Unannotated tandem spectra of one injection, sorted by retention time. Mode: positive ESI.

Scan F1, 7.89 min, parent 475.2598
Abundant (> 50 %)	225.0682
Less abundant (10–50 %)	190.0970; 226.0707; 227.0661
Low abundance (≤ 10 %)	228.0676; 233.1881

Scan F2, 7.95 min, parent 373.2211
Abundant (> 50 %)	327.2186
Less abundant (10–50 %)	137.1178; 328.2206; 371.2435
Low abundance (≤ 10 %)	57.9031; 96.0913; 107.0791; 114.0133; 133.0285; 149.0935; 156.0816; 176.1440; 198.0284; 199.1405; 201.1220; 215.1073; 216.1787; 235.1826; 244.9116; 280.2014; 281.1639; 313.1516; 315.8096; 320.1057; 321.2021; 343.2193; 371.3177; 373.2175

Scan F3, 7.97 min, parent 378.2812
Abundant (> 50 %)	378.2803
Less abundant (10–50 %)	295.1198
Low abundance (≤ 10 %)	93.0681; 108.0753; 134.9800; 149.1274; 151.1443; 154.0759; 161.0276; 174.9807; 179.0579; 188.9957; 193.0588; 225.8113; 227.0257; 232.0886; 244.0684; 247.0838; 251.1721; 293.1066; 296.1293; 297.1313; 309.2190; 311.1151; 313.1326; 315.1474; 331.1593; 333.1584

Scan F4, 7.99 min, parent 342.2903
Abundant (> 50 %)	90.0515; 95.0837; 109.0976
Less abundant (10–50 %)	74.0301; 81.0668; 84.0861; 91.0563; 96.0949; 97.0973; 98.1010; 110.1004; 118.9625; 121.0947; 123.1116; 133.0955; 137.1288; 145.0216; 151.1610; 156.0067; 163.1380; 215.1214; 235.2377; 281.1598; 299.1785; 300.1807; 317.1895; 319.2244; 340.2768

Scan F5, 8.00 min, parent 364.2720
Abundant (> 50 %)	364.2718
Less abundant (10–50 %)	90.9717; 111.0733; 112.0330; 140.9514; 189.1062; 205.0888; 213.0852; 215.1170; 241.1365; 247.2248; 257.1590; 278.0883; 281.1749; 299.1858; 300.1817; 316.8341; 317.1905; 317.2482; 317.2836; 318.1945; 319.2245; 321.2334; 325.2063; 335.1985; 336.2041; 345.2394; 361.2502

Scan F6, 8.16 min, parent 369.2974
Abundant (> 50 %)	369.2968
Less abundant (10–50 %)	80.0547; 85.0997; 284.0525; 327.2326; 328.2271
Low abundance (≤ 10 %)	97.0845; 108.0429; 137.1379; 174.0210; 174.0419; 198.1122; 201.0836; 211.9875; 221.1538; 239.2491; 249.0454; 251.0352; 267.0956; 267.9865; 269.9884; 281.1684; 306.9890; 323.2451; 324.3302; 325.1780; 325.2133; 327.1850

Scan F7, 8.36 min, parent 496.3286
Abundant (> 50 %)	496.3294
Less abundant (10–50 %)	133.0873; 172.1119; 301.2102; 304.8993; 375.2004; 434.2572; 494.5662
Low abundance (≤ 10 %)	121.0656; 142.9483; 151.1094; 163.0744; 164.9201; 183.1186; 187.1515; 214.0592; 249.1490; 262.1222; 326.8902; 350.1116; 356.1596; 359.2500; 415.2443; 437.1868; 442.2143; 459.8051; 477.2919; 493.8055

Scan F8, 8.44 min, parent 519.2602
Abundant (> 50 %)	519.2587
Less abundant (10–50 %)	516.3925; 517.3989
Low abundance (≤ 10 %)	140.0702; 178.0800; 179.1507; 211.0968; 212.1407; 220.9307; 220.9957; 223.1167; 274.2215; 295.1546; 300.0483; 302.8370; 327.0718; 327.2242; 331.1049; 348.0201; 353.1978; 419.2190; 428.9827; 441.3539; 457.2888; 477.3000; 509.6967; 510.6666; 517.4680

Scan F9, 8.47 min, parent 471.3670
Abundant (> 50 %)	471.3651
Less abundant (10–50 %)	251.0443
Low abundance (≤ 10 %)	89.0619; 107.0882; 129.0476; 142.9437; 163.1098; 171.0127; 171.0909; 171.1169; 183.1857; 184.1287; 195.0573; 197.0586; 202.0826; 231.1004; 255.0656; 266.1411; 278.1497; 302.1353; 307.1130; 309.2274; 313.2234; 335.1251; 349.0706; 419.2233; 424.1996; 433.2384

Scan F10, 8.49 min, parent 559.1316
Abundant (> 50 %)	559.1302
Less abundant (10–50 %)	301.2094
Low abundance (≤ 10 %)	62.0315; 90.9802; 138.0940; 141.0224; 151.0409; 158.9602; 163.1251; 164.9251; 183.0943; 226.0438; 229.0282; 231.0642; 233.0052; 283.0615; 285.0111; 285.1288; 300.0554; 301.2618; 302.2114; 321.1931; 357.0626; 402.2348; 421.1427; 433.2385; 545.0912; 557.3714

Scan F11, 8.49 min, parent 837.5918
Abundant (> 50 %)	837.5893
Low abundance (≤ 10 %)	110.1045; 133.0872; 137.0657; 155.0767; 169.0920; 199.1011; 201.1273; 231.0794; 242.9158; 255.1607; 261.1527; 272.1747; 299.2648; 300.2563; 313.2094; 342.2113; 348.3580; 371.2464; 391.2433; 461.2657; 505.3307; 508.4328; 520.2502; 535.2474; 643.3542; 807.8298; 833.8849

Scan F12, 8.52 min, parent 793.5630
Abundant (> 50 %)	793.5640
Low abundance (≤ 10 %)	97.0982; 123.1105; 133.0849; 146.0909; 149.0855; 182.1192; 201.0977; 205.1093; 215.9918; 216.9834; 227.0957; 229.0531; 244.1164; 273.1891; 297.1253; 347.1014; 360.3243; 406.3223; 407.3289; 408.3219; 438.3014; 455.1661; 552.5169; 671.4526; 673.3856; 710.3136; 752.9273

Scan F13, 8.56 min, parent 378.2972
Abundant (> 50 %)	378.2988
Less abundant (10–50 %)	120.1160; 129.0477; 157.0960; 283.2924; 311.1794
Low abundance (≤ 10 %)	95.0853; 128.9551; 188.0664; 205.0439; 223.0606; 233.0751; 246.2238; 247.2323; 254.1473; 255.1180; 256.1573; 266.1705; 295.2028; 297.2214; 321.2325; 342.2336; 343.2162; 349.2269; 362.2481; 363.3348; 373.3112; 376.1396

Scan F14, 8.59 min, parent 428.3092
Abundant (> 50 %)	428.3030
Less abundant (10–50 %)	109.0964; 135.1143; 154.9766; 201.1356; 205.9998; 208.1797; 297.1881; 300.8801; 311.1734; 324.3272; 326.3235; 327.1859; 327.2263; 327.2573; 378.1943; 409.4080; 426.4589
Low abundance (≤ 10 %)	106.0593; 158.9585; 166.1003; 214.1040; 233.0854; 255.0524; 275.1025; 297.2327; 301.1353; 371.2140

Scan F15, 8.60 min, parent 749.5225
Abundant (> 50 %)	749.5212
Low abundance (≤ 10 %)	102.0531; 116.0803; 131.0900; 133.0856; 140.0651; 151.1454; 195.0062; 231.0988; 257.9974; 281.1692; 304.2545; 306.8677; 331.2123; 351.1503; 357.1884; 393.2894; 419.2035; 419.2392; 494.8869; 506.7006; 516.8250; 537.3339; 579.4621; 584.3844; 641.4387; 643.8707; 747.1533

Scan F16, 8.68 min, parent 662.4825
Abundant (> 50 %)	662.4827
Low abundance (≤ 10 %)	82.9414; 102.0663; 110.0305; 119.0496; 124.0789; 146.0966; 190.1202; 285.1732; 285.2403; 301.1417; 311.2995; 313.0799; 315.1939; 324.8702; 330.2236; 350.2979; 354.2004; 379.1684; 382.2015; 388.8353; 447.2797; 518.3231; 523.4604; 602.0956; 642.3879; 654.0464; 660.5394

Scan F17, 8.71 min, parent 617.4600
Abundant (> 50 %)	617.4594
Low abundance (≤ 10 %)	125.9902; 127.9952; 131.0858; 182.0710; 186.9639; 194.9991; 226.1291; 233.1571; 247.2028; 255.0608; 273.1234; 287.9455; 288.9583; 326.0389; 335.1472; 338.1965; 349.2268; 395.9761; 415.9805; 418.9468; 438.7760; 455.9814; 475.9874; 477.9809; 540.0012; 540.1366; 598.2201

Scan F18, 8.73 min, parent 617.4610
Abundant (> 50 %)	617.4588
Low abundance (≤ 10 %)	107.0863; 161.0878; 166.0095; 228.8157; 250.9252; 256.1415; 266.9853; 289.9394; 290.1899; 301.1458; 307.9548; 320.2287; 321.2457; 323.9104; 336.7834; 337.1012; 393.9791; 405.1030; 437.2411; 466.9517; 475.9937; 505.2374; 525.8595; 540.0065; 553.7774; 575.1765; 615.4529

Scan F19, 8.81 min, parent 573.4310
Abundant (> 50 %)	573.4329
Low abundance (≤ 10 %)	47.8997; 123.0817; 133.1078; 153.0607; 156.9563; 170.8933; 184.8900; 194.8962; 204.8729; 207.2128; 217.0945; 218.9231; 248.1080; 258.8174; 281.1181; 291.2334; 293.2056; 294.2162; 295.1546; 296.8967; 301.1428; 302.2527; 305.1663; 333.1918; 434.7747; 485.7715; 495.2505

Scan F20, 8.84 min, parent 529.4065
Abundant (> 50 %)	529.4066
Low abundance (≤ 10 %)	82.9585; 111.1143; 191.1073; 211.0998; 217.1941; 218.0534; 220.8717; 222.9149; 238.1156; 273.1743; 279.2050; 282.9143; 315.1897; 331.1484; 347.3012; 347.6903; 357.8120; 366.1667; 371.2512; 401.2944; 408.9406; 462.2078; 472.4960; 489.1469; 509.3201; 509.4277; 527.3414

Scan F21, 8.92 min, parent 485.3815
Abundant (> 50 %)	485.3821
Less abundant (10–50 %)	184.8876
Low abundance (≤ 10 %)	132.9887; 140.0704; 149.1341; 158.9628; 166.0659; 173.0573; 184.9823; 187.0401; 191.0251; 200.1489; 200.8639; 229.1857; 234.0930; 234.1143; 255.2260; 270.2107; 274.0738; 283.2658; 302.1461; 315.1689; 323.2381; 340.8597; 363.9377; 421.8818; 428.3113; 440.2224

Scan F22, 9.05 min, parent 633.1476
Abundant (> 50 %)	633.1475
Less abundant (10–50 %)	195.0068; 224.0622; 329.2383; 357.0665
Low abundance (≤ 10 %)	123.1125; 149.0440; 223.0607; 225.0699; 226.0481; 227.0457; 230.1401; 233.1719; 268.9987; 286.0098; 287.0079; 299.0575; 300.0632; 326.1352; 330.2434; 408.1324; 438.7794; 439.3726; 487.3322; 520.6288; 532.0349; 621.4200; 631.4551

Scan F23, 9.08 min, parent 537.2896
Abundant (> 50 %)	537.2891
Less abundant (10–50 %)	184.8837; 256.2564; 311.2816; 494.3086; 535.3079
Low abundance (≤ 10 %)	97.0242; 117.9946; 136.0826; 166.0776; 209.1672; 222.8980; 229.0387; 233.0726; 235.2018; 245.1148; 256.1669; 263.1467; 275.0649; 298.1330; 330.2400; 353.2577; 359.9795; 360.1907; 426.2215; 444.8309; 489.2435; 535.3917

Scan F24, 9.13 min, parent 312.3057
Abundant (> 50 %)	312.3061
Less abundant (10–50 %)	116.0994; 228.2164
Low abundance (≤ 10 %)	53.0067; 102.0871; 111.0708; 120.0540; 130.1508; 131.0811; 144.1302; 149.0520; 150.8191; 151.0218; 153.1202; 156.0564; 172.1505; 173.1380; 186.1768; 200.0886; 213.1307; 216.0748; 242.0496; 243.2386; 270.2624; 295.1639; 297.0281; 298.0275; 301.9440

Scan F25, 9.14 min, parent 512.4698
Abundant (> 50 %)	256.2479; 283.2453; 512.4684
Less abundant (10–50 %)	257.2523; 275.2558; 284.2484
Low abundance (≤ 10 %)	101.0513; 123.0477; 179.9575; 184.8734; 189.1139; 201.1190; 210.1059; 229.2254; 255.0430; 257.2983; 261.1606; 267.0497; 285.2526; 311.2743; 313.2886; 324.2157; 327.2113; 356.1187; 395.2754; 433.2076; 440.1447; 510.4847

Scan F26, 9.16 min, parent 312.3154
Abundant (> 50 %)	312.3140
Less abundant (10–50 %)	97.0949; 100.1070; 102.0858; 103.0502; 109.0985; 113.0953; 115.0102; 121.0964; 209.0986; 213.1279; 229.2317; 298.0429
Low abundance (≤ 10 %)	88.0672; 104.0596; 128.0560; 143.0764; 143.1002; 148.0820; 150.9576; 154.1173; 187.0988; 227.0249; 238.1228; 256.2469; 268.2864; 310.2540; 310.3109

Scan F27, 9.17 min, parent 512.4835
Abundant (> 50 %)	256.2540; 283.2542; 512.4855
Less abundant (10–50 %)	228.2200; 257.2596; 258.2575; 274.2630; 284.2567; 311.2822
Low abundance (≤ 10 %)	147.0798; 184.8781; 185.0812; 200.0997; 216.9583; 256.3138; 265.3025; 271.2183; 282.0727; 283.2993; 284.7969; 327.1628; 327.2200; 343.0385; 345.1514; 408.1230; 419.2293; 450.0670; 510.3143

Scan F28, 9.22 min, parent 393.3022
Abundant (> 50 %)	149.0253
Less abundant (10–50 %)	150.0292; 393.3010
Low abundance (≤ 10 %)	95.0834; 119.0478; 121.0310; 122.0401; 123.0502; 123.1202; 125.1051; 140.0672; 144.1074; 151.0268; 151.1844; 167.0426; 201.0408; 233.1385; 279.1585; 281.1746; 288.1141; 303.2402; 307.1388; 345.3336; 350.2420; 351.1318; 353.1835; 380.3232; 391.2164

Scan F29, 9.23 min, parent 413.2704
Abundant (> 50 %)	301.1445; 413.2699
Less abundant (10–50 %)	84.0823; 107.9709; 129.1056; 145.0803; 171.0060; 189.0181; 226.1616; 302.1429; 303.1479; 371.1653; 410.4781; 410.4871; 411.4770
Low abundance (≤ 10 %)	66.9468; 95.0902; 112.9568; 115.0560; 120.0868; 130.0833; 203.1320; 263.1593; 285.0919; 298.8789; 300.2736; 368.1481; 411.3054

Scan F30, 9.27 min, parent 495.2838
Abundant (> 50 %)	495.2846
Less abundant (10–50 %)	184.8827
Low abundance (≤ 10 %)	84.0404; 121.0289; 126.0554; 135.0117; 160.9060; 168.0595; 171.0050; 175.0791; 176.9860; 185.1737; 195.0096; 245.8355; 270.3033; 302.2192; 329.2213; 353.2766; 363.0845; 365.1176; 419.8821; 423.2248; 438.3291; 441.1471; 460.8098; 490.7024; 492.2842; 493.3500

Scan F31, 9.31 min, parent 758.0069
Abundant (> 50 %)	758.0157
Less abundant (10–50 %)	157.1072; 175.1383; 233.1277; 415.9457; 417.2887; 467.3053; 487.3131; 525.8590; 554.3531; 583.3858; 756.4717
Low abundance (≤ 10 %)	109.0734; 117.0881; 146.0903; 157.0796; 197.1212; 217.1191; 244.1578; 248.8299; 271.9199; 319.2055; 352.2132; 409.7594; 423.7663; 435.2813; 570.7004; 755.4553

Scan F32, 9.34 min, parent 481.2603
Abundant (> 50 %)	481.2597
Less abundant (10–50 %)	109.0234; 123.1112; 184.8800
Low abundance (≤ 10 %)	113.0367; 123.0759; 127.0731; 145.0524; 153.0657; 174.0938; 185.8815; 199.1167; 200.8484; 213.0437; 240.9099; 242.8360; 245.1773; 313.2577; 326.9102; 340.0800; 341.1403; 353.1403; 379.2350; 438.6548; 439.2086; 479.2873; 479.3250; 479.3729

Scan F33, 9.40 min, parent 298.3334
Abundant (> 50 %)	298.3335
Less abundant (10–50 %)	109.0811; 109.1068; 147.0895; 147.9975; 171.0959; 184.9022; 213.0553; 215.1540; 228.2899; 254.3040; 256.1333; 256.2816; 289.8948
Low abundance (≤ 10 %)	84.0954; 95.0871; 97.1041; 107.0908; 109.0313; 135.1216; 181.0623; 185.1458; 194.0942; 214.1213; 216.1144; 238.1503; 281.1510; 282.3055

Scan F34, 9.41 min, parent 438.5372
Abundant (> 50 %)	438.5382
Less abundant (10–50 %)	127.0872; 179.0456; 242.3003; 261.1303; 270.3375; 340.1019; 345.3538; 396.2533
Low abundance (≤ 10 %)	114.0979; 151.1582; 161.0325; 185.9067; 210.1359; 221.0492; 226.0875; 228.1908; 229.1348; 233.0999; 271.1317; 276.9203; 277.3108; 297.2041; 315.2099; 382.3138; 403.1849; 420.2226; 436.3744

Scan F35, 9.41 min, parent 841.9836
Abundant (> 50 %)	841.9811
Less abundant (10–50 %)	117.0997; 124.0913; 158.1519; 165.1019; 178.7877; 179.1228; 183.1199; 186.1383; 190.1456; 215.1638; 254.1772; 272.7906; 313.2255; 371.2698; 380.2771; 409.3011; 410.3096; 438.3168; 445.3193; 467.3511; 563.4269; 584.4392; 621.4655; 679.4925; 736.5192; 786.6157; 833.3334

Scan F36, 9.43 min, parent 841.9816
Abundant (> 50 %)	841.9855
Less abundant (10–50 %)	115.0860; 117.1038; 146.1109; 175.1442; 233.1984; 244.1841; 336.9998; 351.2583; 372.2747; 380.2714; 409.2970; 437.3159; 438.3260; 467.8441; 496.3557; 499.3813; 554.9170; 557.3766; 563.4476; 583.9420; 589.7634; 628.4655; 631.1246; 670.5169; 738.5572; 805.5901; 839.1329

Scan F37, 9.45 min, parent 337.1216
Abundant (> 50 %)	85.0309; 88.0788; 98.1011; 111.1118; 121.1069; 122.1088; 126.0816; 134.1076; 141.9687; 156.1439; 172.1783; 173.1044; 180.0529; 181.0011; 184.8946; 197.1333; 210.2367; 213.1203; 237.8982; 256.2789; 265.1314; 265.2997; 278.1578; 278.2274; 290.2794; 295.2182; 296.1641; 300.3640

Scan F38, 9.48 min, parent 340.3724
Abundant (> 50 %)	340.3745
Less abundant (10–50 %)	88.0763; 93.0745; 117.0259; 123.0875; 124.1174; 139.1184; 140.0768; 155.0418; 163.0030; 181.0774; 198.9084; 209.2046; 217.1690; 233.0736; 243.1532; 254.2888; 271.2958; 279.2013; 284.3045; 285.3233; 296.3132; 303.2527; 320.3028; 321.2222; 329.1915; 338.3616
Low abundance (≤ 10 %)	229.8917

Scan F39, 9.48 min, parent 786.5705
Abundant (> 50 %)	786.5706
Less abundant (10–50 %)	115.0798; 117.0942; 153.1109; 168.1172; 175.1398; 177.1203; 190.1275; 215.1519; 221.1536; 273.2039; 313.2134; 351.2481; 351.7401; 409.7864; 416.2912; 438.3023; 496.3521; 516.3675; 554.4074; 583.4153; 583.9278; 619.4193; 783.0824; 783.3061; 783.5602; 784.3207; 785.0456

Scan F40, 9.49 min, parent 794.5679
Abundant (> 50 %)	233.1833; 794.5704
Less abundant (10–50 %)	54.0174; 102.0722; 117.0956; 146.1010; 153.1096; 161.1279; 168.1172; 175.1203; 212.1434; 215.1477; 273.1955; 313.2185; 380.7575; 409.2874; 438.3053; 493.3455; 496.3527; 525.3777; 576.7317; 612.4498; 621.4526; 641.4703; 700.0001; 737.5261; 758.0425; 780.2878

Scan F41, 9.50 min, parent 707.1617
Abundant (> 50 %)	707.1636
Less abundant (10–50 %)	186.1241; 195.0005; 357.0604; 373.0847; 704.8109
Low abundance (≤ 10 %)	84.9505; 94.0096; 108.0853; 175.1319; 176.0946; 210.1171; 223.0643; 225.7834; 287.0058; 300.0597; 331.2026; 351.2177; 355.0762; 356.0679; 437.1869; 496.8228; 525.3439; 536.3514; 554.3626; 645.6196; 663.4348; 704.7723

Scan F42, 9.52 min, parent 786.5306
Abundant (> 50 %)	786.5289
Less abundant (10–50 %)	109.0756; 117.0881; 124.0797; 146.0884; 166.0905; 173.0986; 313.1927; 351.2157; 352.2231; 380.2441; 438.2843; 438.7823; 447.2963; 454.9739; 467.2979; 505.3349; 525.3430; 526.3510; 547.1770; 554.8718; 583.3892; 612.4051; 621.4039; 642.4230; 679.4441; 782.9995; 783.2590

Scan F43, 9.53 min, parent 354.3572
Abundant (> 50 %)	354.3570
Less abundant (10–50 %)	102.0881; 284.2804; 285.2869
Low abundance (≤ 10 %)	93.0641; 114.0834; 116.1061; 126.0463; 130.1189; 144.1297; 171.0129; 187.9133; 194.1278; 195.1651; 196.8490; 200.1961; 228.2220; 230.1348; 242.2430; 248.2158; 269.1143; 286.2872; 287.1468; 311.2001; 325.2992; 333.6813; 352.2747; 352.3446

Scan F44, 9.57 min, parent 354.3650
Abundant (> 50 %)	354.3640
Less abundant (10–50 %)	95.0856; 102.0893; 109.0979; 284.2887; 285.2924; 352.2917
Low abundance (≤ 10 %)	81.0666; 88.0728; 97.0590; 125.0522; 126.0568; 127.9543; 144.1314; 172.1632; 175.1389; 236.1028; 243.8413; 251.1781; 281.0393; 307.1534; 311.1128; 313.1996; 321.1617; 332.2026; 339.2103; 350.4355; 352.1258

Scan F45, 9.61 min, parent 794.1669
Abundant (> 50 %)	554.7920; 794.1672
Less abundant (10–50 %)	177.0853; 182.0986; 183.0763; 313.1594; 351.1743; 352.1735; 379.1900; 380.2042; 389.1889; 409.2079; 409.7016; 438.2267; 493.5980; 496.2483; 496.7761; 497.2635; 512.6124; 516.2649; 563.2953; 584.3165; 612.3132; 642.3423; 679.3598; 728.8810; 757.9114; 790.9079

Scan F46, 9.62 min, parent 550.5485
Abundant (> 50 %)	550.5479
Less abundant (10–50 %)	298.3053
Low abundance (≤ 10 %)	90.9634; 109.0173; 137.9996; 140.0530; 152.0839; 156.0165; 185.8598; 234.8965; 254.9799; 273.0680; 284.7628; 296.1860; 309.3004; 321.1830; 337.1584; 363.0858; 371.1793; 413.0895; 413.2107; 419.2899; 429.7168; 457.0624; 475.9132; 547.2609; 548.3106; 548.5787

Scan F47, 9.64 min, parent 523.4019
Abundant (> 50 %)	523.4006
Less abundant (10–50 %)	81.0576; 95.0727; 105.9234; 109.0829; 111.1004; 123.0997; 172.0475; 176.0414; 184.8630; 227.0778; 241.0102; 241.0812; 270.1282; 270.2753; 271.0905; 292.7339; 299.2296; 309.2584; 381.2719; 393.1247; 405.2335; 454.3179; 464.0337; 507.3516; 508.3641; 520.4113; 520.5114

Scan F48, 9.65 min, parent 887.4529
Abundant (> 50 %)	887.4507
Less abundant (10–50 %)	645.2616
Low abundance (≤ 10 %)	99.0718; 157.0803; 186.0977; 196.1104; 303.1262; 331.1306; 338.0935; 395.6947; 402.2100; 403.1075; 415.4448; 425.7257; 439.2347; 448.9109; 452.2019; 453.2233; 459.2290; 496.2670; 497.7503; 510.2587; 525.7877; 538.3024; 613.3229; 659.3050; 831.9523; 885.8807

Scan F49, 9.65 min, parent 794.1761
Abundant (> 50 %)	525.7774; 794.1798
Less abundant (10–50 %)	108.0700; 117.0754; 151.0651; 175.1082; 197.1043; 306.1759; 313.1713; 351.1747; 380.1936; 389.2017; 409.7127; 447.2366; 467.7489; 468.2531; 474.2593; 496.2586; 496.7733; 554.2944; 554.7991; 563.3064; 583.3235; 612.3296; 641.8512; 670.3634; 670.8768; 790.4205

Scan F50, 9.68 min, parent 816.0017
Abundant (> 50 %)	816.0027
Less abundant (10–50 %)	101.0541; 117.0821; 255.1436; 351.1913; 380.2212; 525.2981; 563.3227; 795.4916; 814.4886
Low abundance (≤ 10 %)	101.0947; 109.0664; 183.0943; 215.1335; 233.1688; 317.1779; 396.8929; 409.2308; 426.2550; 453.9206; 487.2940; 492.9433; 493.8308; 583.8489; 687.4290; 728.4310; 737.4413; 768.9160

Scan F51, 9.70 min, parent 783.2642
Abundant (> 50 %)	146.0898
Less abundant (10–50 %)	117.0892; 124.0785; 131.0862; 168.1042; 173.1005; 177.1095; 191.7859; 255.1504; 380.2420; 380.7305; 415.9394; 438.2775; 467.3001; 467.8054; 525.3377; 525.8497; 554.8611; 555.3831; 583.3826; 583.8809; 612.3942; 612.9059; 670.4440; 729.4892; 758.0049; 780.2687; 783.2537

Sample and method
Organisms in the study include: Staphylococcus aureus, Staphylococcus haemolyticus, Acinetobacter pittii, Pantoea conspicua
Instrument: maXis
Extract: 50% methanol
Material: bacterial isolate extract
Method: C18 reversed phase, positive mode, maXis Impact
Project: Metabolome vs Metagenome Project
